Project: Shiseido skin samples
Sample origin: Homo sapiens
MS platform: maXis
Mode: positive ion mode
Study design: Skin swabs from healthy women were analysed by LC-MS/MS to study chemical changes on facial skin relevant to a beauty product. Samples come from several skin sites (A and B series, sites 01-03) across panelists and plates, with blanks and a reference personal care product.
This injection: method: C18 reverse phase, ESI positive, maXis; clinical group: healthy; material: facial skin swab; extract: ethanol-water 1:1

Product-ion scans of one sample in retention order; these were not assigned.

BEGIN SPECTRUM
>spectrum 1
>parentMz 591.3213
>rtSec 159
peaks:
109.0283 31
133.0867 33
153.0531 29
241.1071 39
259.1184 53
303.1451 55
347.1700 85
391.1958 100
435.2228 49
559.2990 30
END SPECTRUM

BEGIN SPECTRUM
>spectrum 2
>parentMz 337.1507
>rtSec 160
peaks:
160.0575 2
161.0663 3
189.0462 4
207.0564 2
233.0675 2
241.0984 3
251.0802 3
277.0969 4
321.1380 5
337.1523 100
END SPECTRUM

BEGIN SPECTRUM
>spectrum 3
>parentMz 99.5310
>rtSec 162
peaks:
99.0029 100
END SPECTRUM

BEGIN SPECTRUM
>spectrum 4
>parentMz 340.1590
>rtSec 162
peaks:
101.0626 4
145.0872 4
163.0372 5
219.0839 4
316.1387 4
320.1026 6
337.6518 6
338.1569 21
338.6548 4
340.1591 100
END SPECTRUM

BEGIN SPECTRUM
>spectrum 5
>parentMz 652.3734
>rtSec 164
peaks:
153.0549 52
259.1179 46
285.1350 23
303.1456 76
347.1693 57
391.1975 50
435.2226 60
603.3228 94
604.3276 31
652.3739 100
END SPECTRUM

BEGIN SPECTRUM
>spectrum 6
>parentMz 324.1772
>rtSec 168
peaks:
109.0299 43
133.0860 100
151.0156 33
153.0535 56
175.0965 33
231.9296 61
283.1818 34
303.1419 47
307.1238 30
322.1520 34
END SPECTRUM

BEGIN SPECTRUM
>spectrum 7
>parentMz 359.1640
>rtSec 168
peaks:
160.0570 6
173.0775 4
182.0680 3
207.0534 4
217.1042 5
233.0687 6
277.0979 6
337.1506 3
343.1542 6
359.1655 100
END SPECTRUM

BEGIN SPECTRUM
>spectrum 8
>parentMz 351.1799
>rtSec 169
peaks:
133.0844 28
153.0564 23
168.1220 20
173.0762 63
177.1131 20
197.0781 18
217.1076 34
261.1335 100
304.1496 20
305.1600 33
END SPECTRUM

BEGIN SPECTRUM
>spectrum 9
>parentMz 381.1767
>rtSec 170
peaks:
173.0792 6
189.0423 4
207.0534 4
233.0710 5
261.1272 4
277.0965 6
305.1591 4
359.1619 5
365.1644 5
381.1788 100
END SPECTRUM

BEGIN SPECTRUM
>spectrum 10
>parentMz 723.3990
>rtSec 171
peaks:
197.0793 26
241.1066 41
285.1335 24
303.1433 37
347.1684 69
391.1967 100
435.2206 93
436.2250 29
479.2473 49
523.2784 33
END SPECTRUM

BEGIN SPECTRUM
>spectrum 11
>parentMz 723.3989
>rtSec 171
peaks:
153.0528 21
241.1072 46
285.1354 27
303.1456 19
347.1692 37
391.1975 47
435.2229 100
479.2489 67
523.2765 48
691.3802 27
END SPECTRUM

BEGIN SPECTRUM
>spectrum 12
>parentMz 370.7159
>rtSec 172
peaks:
89.0612 43
109.0268 53
133.0863 42
151.0982 42
163.1022 39
173.0779 81
195.1213 100
261.1327 54
305.1565 53
347.1693 57
END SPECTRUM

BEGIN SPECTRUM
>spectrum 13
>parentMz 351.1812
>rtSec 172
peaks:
125.0631 34
129.0509 72
153.0581 70
173.0779 100
217.1060 74
246.0023 41
306.1380 43
333.8972 40
335.1505 39
347.1681 36
END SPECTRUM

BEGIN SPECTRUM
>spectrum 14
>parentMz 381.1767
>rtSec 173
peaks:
133.0841 4
160.0569 6
173.0781 8
217.1028 5
233.0695 5
261.1288 9
277.0956 8
347.1721 5
365.1694 7
381.1770 100
END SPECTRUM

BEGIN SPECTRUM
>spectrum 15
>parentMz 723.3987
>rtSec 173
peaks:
241.1048 29
285.1339 21
303.1452 55
347.1707 100
391.1964 82
435.2210 51
436.2253 21
479.2509 30
523.2779 16
691.3716 42
END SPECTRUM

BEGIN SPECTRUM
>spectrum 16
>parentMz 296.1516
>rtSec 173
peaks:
117.0936 17
143.0934 14
157.1253 15
166.9694 12
181.0526 13
202.1047 23
230.0754 14
276.9465 21
286.1039 17
296.1533 100
END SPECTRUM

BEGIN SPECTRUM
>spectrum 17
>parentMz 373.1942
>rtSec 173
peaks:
89.0589 68
129.0513 44
173.0786 100
177.1124 31
197.0812 34
217.1069 83
261.1330 71
305.1552 58
347.1680 37
349.1822 32
END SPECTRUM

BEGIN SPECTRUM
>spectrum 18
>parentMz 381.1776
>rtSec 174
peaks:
129.0512 5
133.0853 5
151.0954 5
153.0552 6
207.0536 5
217.1063 7
233.0690 6
261.1310 5
365.1649 7
381.1787 100
END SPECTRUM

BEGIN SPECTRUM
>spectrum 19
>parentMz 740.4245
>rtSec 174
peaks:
241.1061 24
303.1397 16
347.1707 18
391.1945 41
435.2198 39
436.2221 15
479.2514 39
691.3717 46
692.3785 16
740.4271 100
END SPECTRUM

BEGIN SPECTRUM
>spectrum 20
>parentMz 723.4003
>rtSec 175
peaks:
133.0891 18
241.1086 21
285.1322 25
303.1437 19
347.1686 53
391.1981 100
435.2221 89
436.2313 16
479.2476 36
691.3764 24
END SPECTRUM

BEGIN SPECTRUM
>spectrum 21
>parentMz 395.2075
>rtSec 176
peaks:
89.0605 30
109.0287 29
133.0869 34
153.0580 29
173.0785 59
217.1042 100
261.1313 70
305.1562 82
349.1834 25
391.1931 27
END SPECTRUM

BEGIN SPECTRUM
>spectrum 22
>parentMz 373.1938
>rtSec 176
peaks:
89.0606 22
133.0860 30
153.0529 22
173.0790 63
217.1046 100
261.1292 34
295.1429 21
305.1581 55
369.1485 22
373.1935 22
END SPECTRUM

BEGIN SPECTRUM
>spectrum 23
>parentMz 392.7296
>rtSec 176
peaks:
109.0288 57
153.0541 46
173.0807 55
217.1046 74
261.1330 93
283.1801 80
305.1571 43
329.1624 49
347.1704 38
391.2044 100
END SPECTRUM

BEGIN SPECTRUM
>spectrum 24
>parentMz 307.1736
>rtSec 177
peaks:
89.0601 92
133.0417 36
133.0850 100
173.0674 30
210.1148 35
219.0810 35
239.1447 64
283.1770 43
289.9457 34
290.8930 39
END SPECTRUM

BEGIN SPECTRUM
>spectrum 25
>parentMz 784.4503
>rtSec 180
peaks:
285.1259 23
303.1654 19
403.1906 21
479.2339 27
479.2590 33
523.2715 52
567.2955 43
695.3106 24
736.3921 21
784.4590 100
END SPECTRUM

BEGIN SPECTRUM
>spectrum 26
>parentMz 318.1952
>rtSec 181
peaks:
89.0607 68
102.0670 12
133.0852 100
155.0971 15
164.1067 12
167.0709 13
177.1116 63
178.1164 11
221.1387 13
267.0892 11
END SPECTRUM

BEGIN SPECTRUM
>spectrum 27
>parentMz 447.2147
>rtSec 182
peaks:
153.0539 9
173.0775 12
217.1048 21
261.1299 15
305.1594 14
349.1852 15
393.2125 7
435.2204 7
437.2368 8
447.2181 100
END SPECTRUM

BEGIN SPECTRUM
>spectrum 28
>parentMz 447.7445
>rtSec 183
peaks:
173.0777 39
217.1053 79
261.1304 100
277.0962 34
305.1546 82
339.1732 34
349.1815 84
393.2104 45
423.2222 46
435.2216 41
END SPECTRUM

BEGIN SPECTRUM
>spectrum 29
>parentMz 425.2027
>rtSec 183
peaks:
89.0593 9
133.0860 14
173.0772 13
195.1213 15
217.1049 16
241.1098 10
261.1351 13
393.2081 9
409.1993 13
425.2061 100
END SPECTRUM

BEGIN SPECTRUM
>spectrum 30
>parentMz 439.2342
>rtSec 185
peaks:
89.0596 29
133.0880 25
173.0781 73
195.1229 33
217.1067 100
241.1062 39
261.1294 77
305.1565 49
349.1862 47
435.2130 25
END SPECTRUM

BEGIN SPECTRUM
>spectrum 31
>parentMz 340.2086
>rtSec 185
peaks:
89.0599 89
90.0638 9
133.0855 100
155.1019 11
177.1126 57
221.1343 12
239.1521 9
265.1588 7
283.1822 12
327.1994 14
END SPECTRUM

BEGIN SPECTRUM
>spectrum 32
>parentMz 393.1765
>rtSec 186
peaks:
207.0522 12
233.0690 39
251.0795 23
277.0977 17
321.1279 9
348.1642 8
359.1853 27
359.6876 16
370.1737 100
370.6742 33
END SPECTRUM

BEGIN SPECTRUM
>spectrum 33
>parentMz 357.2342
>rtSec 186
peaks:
89.0603 100
133.0855 54
161.0641 21
189.0412 24
218.0984 24
277.0943 50
337.1718 35
337.6733 23
340.2023 22
351.1958 33
END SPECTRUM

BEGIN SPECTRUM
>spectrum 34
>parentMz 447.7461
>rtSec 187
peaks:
153.0570 17
195.1233 29
239.1448 30
241.1090 20
283.1746 24
347.1665 31
391.1903 18
435.2266 23
445.1837 100
446.1865 93
END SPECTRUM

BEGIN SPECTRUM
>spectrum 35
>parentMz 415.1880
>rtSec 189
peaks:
189.0437 9
233.0701 23
251.0798 14
277.0949 9
381.1947 27
381.6987 16
382.2004 7
392.1877 100
392.6871 34
393.1891 12
END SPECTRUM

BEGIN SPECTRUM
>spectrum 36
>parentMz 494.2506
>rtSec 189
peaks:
204.0894 9
233.0676 11
265.1753 8
305.1584 13
349.1836 17
393.2046 11
475.1342 8
491.2414 28
491.7491 15
494.2516 100
END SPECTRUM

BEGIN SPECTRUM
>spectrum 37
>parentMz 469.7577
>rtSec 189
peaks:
133.0848 76
151.1071 47
207.0597 57
217.1020 81
277.0976 100
285.1288 54
321.1254 55
349.1825 86
365.1525 69
393.2026 45
END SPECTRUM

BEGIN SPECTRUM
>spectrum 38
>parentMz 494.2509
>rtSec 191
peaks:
195.1203 7
217.1056 7
261.1302 9
283.1729 6
285.1334 8
305.1544 8
349.1839 9
491.2401 13
491.7394 12
494.2520 100
END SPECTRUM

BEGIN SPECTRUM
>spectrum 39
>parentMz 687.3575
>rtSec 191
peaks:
259.1104 4
283.1821 2
428.8690 2
435.2173 2
480.2639 2
558.0873 2
670.3403 4
685.3484 10
685.8550 13
687.3579 100
END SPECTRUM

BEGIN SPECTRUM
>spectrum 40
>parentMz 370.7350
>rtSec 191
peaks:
133.0871 100
258.1655 34
265.1787 33
287.1118 32
303.8778 27
315.8484 41
324.8893 27
331.0307 27
348.8833 50
362.3598 24
END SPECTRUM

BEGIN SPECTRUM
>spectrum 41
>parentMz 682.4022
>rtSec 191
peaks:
147.0464 43
183.0740 20
191.0712 28
235.0992 23
259.1209 22
364.9614 18
403.7045 26
611.2656 18
629.3536 27
682.4067 100
END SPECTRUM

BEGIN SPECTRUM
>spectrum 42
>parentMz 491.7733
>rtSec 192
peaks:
133.0806 72
234.0698 51
239.1525 61
277.1004 81
292.1350 74
305.1544 100
328.6820 83
440.3407 64
471.7070 54
479.2413 65
END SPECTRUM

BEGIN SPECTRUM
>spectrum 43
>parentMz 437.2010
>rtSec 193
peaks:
207.0546 19
233.0695 17
251.0819 20
277.0987 12
303.1143 10
392.1916 10
403.2058 28
403.7086 16
414.1989 100
414.7008 31
END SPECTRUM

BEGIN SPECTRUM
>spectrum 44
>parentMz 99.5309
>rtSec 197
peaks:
80.9935 100
97.5226 39
END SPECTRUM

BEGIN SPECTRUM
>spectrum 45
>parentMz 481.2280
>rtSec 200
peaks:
129.0835 14
133.1217 14
189.0941 14
207.1044 19
233.1302 22
251.1496 24
447.3535 48
447.8538 36
458.3491 100
458.8501 56
END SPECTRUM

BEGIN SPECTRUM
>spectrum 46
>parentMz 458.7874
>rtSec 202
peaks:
89.0827 61
133.1205 100
166.1337 21
177.1586 57
188.1532 24
199.1774 13
210.1698 12
221.1965 27
283.2478 12
450.3914 12
END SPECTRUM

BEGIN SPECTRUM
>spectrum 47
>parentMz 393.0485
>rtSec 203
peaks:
181.0654 13
207.0514 11
225.0644 18
243.0807 67
261.0963 100
262.1015 11
331.1338 7
349.1490 46
367.1660 21
391.3169 45
END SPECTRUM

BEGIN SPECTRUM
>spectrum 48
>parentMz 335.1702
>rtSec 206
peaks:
89.0591 15
133.0873 19
161.0634 7
177.1124 26
218.0966 12
251.0768 6
283.3448 7
333.0629 100
333.6505 6
335.1734 53
END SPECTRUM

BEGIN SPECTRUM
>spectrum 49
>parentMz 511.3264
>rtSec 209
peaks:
89.0605 100
133.0857 74
233.0686 43
361.8021 36
498.4928 68
498.9937 58
503.2943 35
505.2973 38
507.4922 71
508.5140 39
END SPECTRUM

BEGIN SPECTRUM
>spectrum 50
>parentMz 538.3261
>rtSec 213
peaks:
89.0598 90
133.0863 100
155.0979 15
177.1144 50
178.1148 23
221.1372 29
233.0811 12
267.1741 12
283.1740 16
521.8457 16
END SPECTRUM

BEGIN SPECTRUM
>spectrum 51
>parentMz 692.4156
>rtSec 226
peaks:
89.0608 67
131.1057 29
133.0903 80
177.1138 100
371.2101 37
397.2445 32
474.9250 30
529.3036 29
556.0077 34
636.3384 30
END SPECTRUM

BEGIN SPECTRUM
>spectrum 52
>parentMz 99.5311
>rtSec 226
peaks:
80.9920 59
81.5213 66
99.5295 100
END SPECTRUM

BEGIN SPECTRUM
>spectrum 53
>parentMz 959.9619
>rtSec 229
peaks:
239.0756 66
339.1961 80
357.9045 69
551.7582 79
725.7056 83
732.7316 100
792.1869 86
828.3006 67
847.5941 73
902.0055 84
END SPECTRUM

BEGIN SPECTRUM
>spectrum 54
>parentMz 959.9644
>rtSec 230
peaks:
133.0852 15
338.1126 20
350.9863 14
412.2173 17
465.8362 19
751.0649 15
793.1602 18
832.7997 16
897.5797 21
959.9662 100
END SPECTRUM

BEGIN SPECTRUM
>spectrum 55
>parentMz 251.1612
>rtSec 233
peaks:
123.0762 7
177.0867 5
198.9294 4
209.9483 8
216.9392 6
218.0155 7
232.9263 6
234.9509 25
251.1624 100
END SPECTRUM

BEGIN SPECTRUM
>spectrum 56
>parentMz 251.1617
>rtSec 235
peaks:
93.0722 8
167.1081 7
216.9445 5
225.9053 7
228.9685 3
232.9597 6
234.9477 17
245.9659 4
251.1631 100
END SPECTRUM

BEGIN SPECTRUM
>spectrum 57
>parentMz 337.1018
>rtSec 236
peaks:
132.9880 15
225.0641 13
231.8924 16
254.0490 13
292.8805 16
308.0869 16
311.8920 21
325.0386 22
335.2136 41
337.1031 100
END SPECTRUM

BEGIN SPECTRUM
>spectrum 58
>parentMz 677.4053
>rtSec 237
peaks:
133.0843 95
177.1109 75
283.1741 100
422.1678 50
523.7253 78
644.5445 53
647.2019 50
652.5169 48
655.0281 47
674.8935 46
END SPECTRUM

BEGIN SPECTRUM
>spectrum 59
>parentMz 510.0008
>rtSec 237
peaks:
89.0618 62
133.0777 38
251.0806 61
295.1649 40
331.1486 41
392.8822 39
451.8309 52
453.9521 38
496.5042 35
507.5034 100
END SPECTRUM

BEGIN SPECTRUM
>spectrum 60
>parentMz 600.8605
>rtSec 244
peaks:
89.0610 32
124.0788 17
131.0674 30
133.0876 100
166.0919 24
177.1115 41
189.1126 16
221.1370 20
265.1600 17
343.6690 14
END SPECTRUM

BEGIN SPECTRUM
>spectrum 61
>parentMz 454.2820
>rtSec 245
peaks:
133.0874 100
147.0998 90
151.0845 50
202.1228 58
217.1142 68
265.1610 50
296.8811 52
365.9008 53
368.8974 52
439.2747 67
END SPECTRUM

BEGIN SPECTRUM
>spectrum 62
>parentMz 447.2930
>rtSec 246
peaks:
89.0632 10
101.0618 7
109.1025 9
175.0982 7
331.1475 8
379.8861 10
431.0302 7
431.2261 7
435.8386 7
447.2916 100
END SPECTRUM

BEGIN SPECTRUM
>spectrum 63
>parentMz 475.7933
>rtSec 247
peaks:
103.0753 100
130.0849 29
133.0835 31
147.0977 33
177.1131 35
354.0948 26
389.3491 26
443.2000 26
466.7421 27
473.2143 29
END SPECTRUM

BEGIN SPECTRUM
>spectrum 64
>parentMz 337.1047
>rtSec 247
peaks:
221.1534 6
251.0887 8
256.8827 10
257.8516 11
297.3485 11
307.9015 13
315.9035 6
332.0571 6
335.2282 11
337.1049 100
END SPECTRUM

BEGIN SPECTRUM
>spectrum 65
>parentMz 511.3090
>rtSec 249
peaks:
89.0586 49
103.0766 100
117.0900 23
133.0857 35
147.0996 65
177.1152 31
239.1423 19
498.4929 78
507.4966 35
508.0171 25
END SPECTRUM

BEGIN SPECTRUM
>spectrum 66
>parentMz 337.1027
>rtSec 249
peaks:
115.0389 12
128.1049 10
161.0701 11
280.8883 11
287.9138 16
300.1372 13
302.8909 10
317.8625 12
335.2114 14
337.1058 100
END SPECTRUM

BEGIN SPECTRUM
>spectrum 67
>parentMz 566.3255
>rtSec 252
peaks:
89.0586 23
103.0741 10
133.0846 25
177.1126 9
221.1353 10
283.1711 9
303.1388 9
563.3109 10
563.8463 18
566.3278 100
END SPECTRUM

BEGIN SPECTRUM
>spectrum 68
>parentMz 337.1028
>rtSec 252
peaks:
105.0664 17
181.0760 18
203.9274 19
203.9747 27
212.9221 16
225.8567 25
267.0471 14
267.0758 20
326.9150 16
337.1069 100
END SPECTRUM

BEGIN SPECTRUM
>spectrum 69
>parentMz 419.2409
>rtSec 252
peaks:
103.0724 37
117.0913 30
147.0995 19
232.0931 21
284.9035 24
308.9120 17
346.1253 17
346.9221 23
403.6963 17
419.2443 100
END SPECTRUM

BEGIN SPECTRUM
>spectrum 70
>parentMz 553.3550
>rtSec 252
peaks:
101.0603 30
103.0762 100
117.0910 34
133.0841 71
182.0978 27
215.1371 39
233.0660 27
488.4572 31
543.4557 30
551.3218 29
END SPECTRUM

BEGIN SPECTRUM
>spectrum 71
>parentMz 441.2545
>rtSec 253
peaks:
103.0797 17
133.0884 14
147.1045 11
202.1140 10
311.1959 9
407.8148 8
438.7503 22
439.2303 8
439.2467 8
441.2552 100
END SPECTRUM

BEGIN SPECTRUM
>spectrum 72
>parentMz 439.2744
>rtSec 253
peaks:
103.0749 100
112.9919 18
147.1010 46
177.1150 23
191.1291 27
202.1158 18
268.1624 19
397.6822 21
418.2419 18
430.2779 18
END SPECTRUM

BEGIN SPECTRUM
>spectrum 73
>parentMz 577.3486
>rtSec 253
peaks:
89.0602 13
103.0746 100
117.0932 25
133.0877 49
147.0974 48
177.1143 34
191.1269 14
415.1658 14
493.2646 14
535.6148 14
END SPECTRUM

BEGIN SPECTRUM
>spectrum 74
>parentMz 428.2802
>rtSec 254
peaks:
103.0765 100
117.0908 77
133.0860 54
151.0934 40
227.0487 37
239.1461 37
247.1273 34
253.1650 35
341.8834 36
343.0888 37
END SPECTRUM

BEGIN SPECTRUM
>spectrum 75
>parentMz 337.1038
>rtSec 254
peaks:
204.9783 5
235.1350 7
237.0845 7
248.1399 7
254.9403 14
303.1662 4
306.2055 13
319.1699 11
320.0769 7
337.1048 100
END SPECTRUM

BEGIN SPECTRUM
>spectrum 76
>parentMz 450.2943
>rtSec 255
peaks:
103.0737 100
117.0898 62
119.0971 56
133.0860 50
147.0992 79
161.1160 51
180.1094 50
235.1577 47
253.9119 55
319.1763 52
END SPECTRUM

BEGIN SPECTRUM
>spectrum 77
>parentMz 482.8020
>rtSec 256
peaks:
89.0564 16
101.0572 16
103.0761 100
117.0915 34
147.1009 41
177.1133 22
180.1013 17
205.1455 25
315.1702 15
482.7962 26
END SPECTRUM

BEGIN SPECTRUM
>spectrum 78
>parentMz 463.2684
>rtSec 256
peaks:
95.0857 18
103.0753 54
147.1019 17
183.0989 17
215.1232 18
368.8950 20
428.8560 20
447.8601 21
461.2709 33
463.2714 100
END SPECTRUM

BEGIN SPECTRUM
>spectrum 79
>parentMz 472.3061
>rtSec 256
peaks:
101.0608 32
103.0756 100
117.0914 35
133.0853 25
147.1060 33
177.1122 39
191.1278 23
244.1609 19
301.0925 30
459.2801 22
END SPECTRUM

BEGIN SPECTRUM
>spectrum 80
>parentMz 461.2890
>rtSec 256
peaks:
133.0855 54
147.1064 100
162.1203 62
174.1084 48
239.1499 49
247.1517 55
249.1114 52
322.6734 60
449.9995 52
459.2618 49
END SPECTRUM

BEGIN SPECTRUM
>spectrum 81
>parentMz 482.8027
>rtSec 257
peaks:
89.0566 38
103.0762 97
117.0931 62
133.0860 100
147.1009 37
177.1098 43
219.0599 33
282.1726 34
455.5324 36
464.3746 36
END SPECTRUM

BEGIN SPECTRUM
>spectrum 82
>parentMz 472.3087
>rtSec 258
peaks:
103.0756 100
117.0911 58
133.0859 83
147.1018 35
181.0851 35
221.1368 36
225.1236 38
246.1412 33
267.1451 33
470.2765 37
END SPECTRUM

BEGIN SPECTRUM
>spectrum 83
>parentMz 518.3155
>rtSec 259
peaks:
89.0624 22
103.0746 100
117.0888 47
133.0873 57
134.0923 22
147.1008 54
177.1158 42
498.4931 46
507.4995 46
516.5090 22
END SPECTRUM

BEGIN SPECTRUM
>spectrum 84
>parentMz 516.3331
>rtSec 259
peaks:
103.0760 100
117.0923 36
133.0863 70
147.1015 62
161.1160 19
177.1139 71
267.1823 20
279.1761 21
361.4095 19
514.2997 20
END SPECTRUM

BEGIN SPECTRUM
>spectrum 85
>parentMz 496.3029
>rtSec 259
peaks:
101.0597 63
103.0759 53
117.0942 73
133.0880 100
147.1035 58
151.0872 41
165.0993 55
177.1159 52
272.9590 46
414.2986 38
END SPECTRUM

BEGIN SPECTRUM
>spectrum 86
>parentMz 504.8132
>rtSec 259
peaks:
103.0751 81
117.0908 100
133.0847 75
173.0979 48
177.0600 34
209.1355 33
322.8787 32
485.0349 38
502.6091 45
504.8204 40
END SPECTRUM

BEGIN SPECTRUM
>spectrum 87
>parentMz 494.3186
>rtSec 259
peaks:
103.0755 77
133.0834 98
148.1050 55
168.1042 62
177.1119 52
186.0673 56
191.1279 100
436.8414 63
473.9312 56
492.3025 59
END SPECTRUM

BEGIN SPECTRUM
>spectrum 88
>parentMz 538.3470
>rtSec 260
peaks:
89.0605 38
103.0751 100
117.0925 37
129.0910 35
133.0876 82
147.1025 51
158.0919 18
205.1444 20
275.1595 24
536.8229 20
END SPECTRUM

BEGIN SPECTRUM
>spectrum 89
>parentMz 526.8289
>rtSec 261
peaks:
89.0587 83
103.0766 100
133.0882 60
147.1024 61
148.1046 50
173.0995 51
213.1364 46
283.1653 69
502.9570 47
523.7564 49
END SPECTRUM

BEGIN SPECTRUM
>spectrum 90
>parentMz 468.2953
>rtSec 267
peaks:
89.0599 40
103.0748 100
117.0903 32
133.0853 68
147.1000 62
148.1030 28
161.1146 32
173.0972 31
177.1106 58
233.0694 25
END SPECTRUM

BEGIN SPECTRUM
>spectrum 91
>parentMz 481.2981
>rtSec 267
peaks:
89.0591 15
103.0758 97
117.0909 44
133.0860 100
147.1015 58
161.1202 23
177.1185 19
180.1067 13
187.1104 14
191.1265 21
END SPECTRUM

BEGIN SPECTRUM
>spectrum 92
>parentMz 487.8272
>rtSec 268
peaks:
103.0758 100
117.0911 39
133.0863 42
147.1003 47
161.1171 13
177.1122 42
191.1275 13
209.1346 9
243.1132 9
341.2172 9
END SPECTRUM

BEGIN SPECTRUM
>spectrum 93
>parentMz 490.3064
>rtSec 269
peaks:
89.0598 22
103.0746 100
117.0923 35
133.0884 29
147.1015 40
151.0839 26
161.1169 28
177.1112 88
329.1913 21
490.3082 51
END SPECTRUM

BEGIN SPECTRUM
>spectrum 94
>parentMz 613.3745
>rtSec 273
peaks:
103.0756 100
104.0776 21
117.0914 27
131.1039 14
133.0865 30
147.1006 89
161.1162 24
177.1136 40
191.1298 13
611.3243 18
END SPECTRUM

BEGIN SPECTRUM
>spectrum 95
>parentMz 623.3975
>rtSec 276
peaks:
103.0781 4
113.0607 4
133.0856 6
232.1337 4
321.1143 4
518.9316 4
539.9872 4
557.2426 4
621.8882 4
623.3942 100
END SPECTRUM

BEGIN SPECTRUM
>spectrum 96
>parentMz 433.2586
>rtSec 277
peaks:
87.0791 8
103.0739 9
117.0909 14
133.0873 6
147.1020 10
177.0424 6
391.2340 7
430.7508 11
431.2521 15
433.2573 100
END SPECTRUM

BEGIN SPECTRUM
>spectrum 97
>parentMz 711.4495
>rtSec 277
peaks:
103.0733 5
133.0841 4
177.1094 2
235.1549 2
299.1471 2
564.7869 2
595.2297 2
709.4346 3
709.9459 7
711.4495 100
END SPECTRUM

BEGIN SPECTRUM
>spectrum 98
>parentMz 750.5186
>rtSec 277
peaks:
89.0621 9
103.0743 13
117.0904 14
147.0984 10
351.2281 8
381.2419 8
470.7416 7
521.2947 7
579.7781 8
750.5173 100
END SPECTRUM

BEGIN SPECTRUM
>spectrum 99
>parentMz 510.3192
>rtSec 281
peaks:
103.0760 100
117.0906 44
133.0842 30
147.1047 43
161.1235 26
177.1113 25
191.1282 26
239.1450 14
341.2134 12
477.7877 17
END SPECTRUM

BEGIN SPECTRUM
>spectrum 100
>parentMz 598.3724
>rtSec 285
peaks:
75.0674 15
103.0735 100
117.0912 94
131.1030 16
133.0847 45
147.1027 36
151.0803 17
191.1241 31
595.8224 17
596.3169 17
END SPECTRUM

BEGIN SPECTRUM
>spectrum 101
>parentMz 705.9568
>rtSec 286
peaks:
103.0754 100
117.0915 56
133.0873 67
147.1032 43
191.1251 34
205.1415 45
283.1726 44
447.2516 37
699.1478 30
704.4273 33
END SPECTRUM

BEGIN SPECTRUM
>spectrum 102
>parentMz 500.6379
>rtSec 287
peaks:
117.0901 90
131.0714 58
147.1006 100
161.1179 61
177.1131 73
246.8833 52
379.8028 49
402.4405 49
483.3786 54
498.3663 52
END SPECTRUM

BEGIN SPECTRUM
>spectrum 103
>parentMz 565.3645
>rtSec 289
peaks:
83.0523 29
103.0771 41
133.0849 100
135.1203 32
177.1125 51
277.1724 42
313.1527 33
361.8695 31
502.4005 33
563.3867 83
END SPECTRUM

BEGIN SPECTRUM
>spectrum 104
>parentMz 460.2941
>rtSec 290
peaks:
103.0748 64
117.0915 100
129.0886 19
133.0848 51
147.1007 78
161.1160 38
221.1386 18
294.2408 18
358.1615 19
403.2321 18
END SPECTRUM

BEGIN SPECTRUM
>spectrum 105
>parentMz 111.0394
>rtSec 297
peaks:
74.9903 10
79.0158 3
79.0296 6
87.0017 20
88.0244 100
100.8584 6
END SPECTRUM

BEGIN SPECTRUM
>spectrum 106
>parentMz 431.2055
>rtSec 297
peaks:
129.0565 24
133.0642 77
203.0949 32
241.1808 34
279.1061 39
297.1278 100
326.8638 35
368.0401 24
396.8757 24
416.7119 29
END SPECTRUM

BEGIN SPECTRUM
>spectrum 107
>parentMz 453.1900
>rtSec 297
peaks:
103.0751 37
117.0958 42
133.0839 23
168.1065 28
177.1116 31
194.1270 26
217.1160 42
247.9296 23
322.1814 21
453.1887 100
END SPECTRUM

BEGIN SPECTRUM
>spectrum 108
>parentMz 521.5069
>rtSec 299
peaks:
187.9519 34
235.9147 35
271.9403 35
272.8812 29
327.8813 29
472.5700 31
498.4958 42
507.5016 100
517.5082 41
519.9617 32
END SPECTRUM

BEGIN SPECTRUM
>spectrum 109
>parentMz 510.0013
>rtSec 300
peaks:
87.0457 46
89.0619 50
103.0752 29
164.1135 22
177.1152 25
378.2836 26
453.8408 23
498.4972 100
507.4987 42
508.0210 24
END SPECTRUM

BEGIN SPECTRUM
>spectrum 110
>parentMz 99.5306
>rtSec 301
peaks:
80.9920 42
87.0051 69
88.0220 62
97.0092 100
END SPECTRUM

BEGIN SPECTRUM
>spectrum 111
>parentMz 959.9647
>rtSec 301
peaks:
131.0845 18
133.0892 17
304.2267 14
455.7426 18
463.8219 19
558.3964 17
706.1250 21
729.9330 14
776.7625 18
959.9692 100
END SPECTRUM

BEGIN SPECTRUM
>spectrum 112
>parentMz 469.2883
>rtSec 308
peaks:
103.0759 19
117.0939 15
147.1055 10
177.1163 11
209.1453 7
271.1534 7
466.2746 9
466.7904 8
467.2976 7
469.2874 100
END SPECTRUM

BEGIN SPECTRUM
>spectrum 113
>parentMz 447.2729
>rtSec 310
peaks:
103.0742 11
117.0895 28
177.1661 6
179.1047 12
189.0378 6
213.1041 6
389.9423 7
391.2789 7
445.2820 9
447.2780 100
END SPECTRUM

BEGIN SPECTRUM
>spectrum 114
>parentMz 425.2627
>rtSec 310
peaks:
103.0763 12
147.0886 18
152.0674 11
233.9129 11
251.1861 10
265.0755 11
335.7948 12
384.8965 11
423.2654 13
425.2623 100
END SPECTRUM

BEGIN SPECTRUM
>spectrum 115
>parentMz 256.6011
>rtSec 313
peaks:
102.0556 19
126.0102 21
166.9998 18
195.1972 16
201.1823 19
214.0918 19
241.1108 18
245.0914 100
246.0885 25
254.0987 20
END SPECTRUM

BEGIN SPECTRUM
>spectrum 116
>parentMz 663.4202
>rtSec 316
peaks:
103.0761 100
117.0905 63
131.1054 19
133.0857 46
147.1014 49
161.1151 38
177.1119 36
191.1281 15
661.3652 21
661.8638 28
END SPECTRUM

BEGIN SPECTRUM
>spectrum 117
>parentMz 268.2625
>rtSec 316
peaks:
133.9849 18
156.9947 14
194.9110 14
212.9196 16
231.9341 15
242.9145 13
245.9569 14
250.9406 13
264.9093 18
268.2651 100
END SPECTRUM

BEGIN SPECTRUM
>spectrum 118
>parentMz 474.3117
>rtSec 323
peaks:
89.0616 31
103.0759 100
117.0912 94
131.1082 54
133.0879 63
147.1008 79
161.1159 23
177.1125 29
191.1275 40
219.1596 28
END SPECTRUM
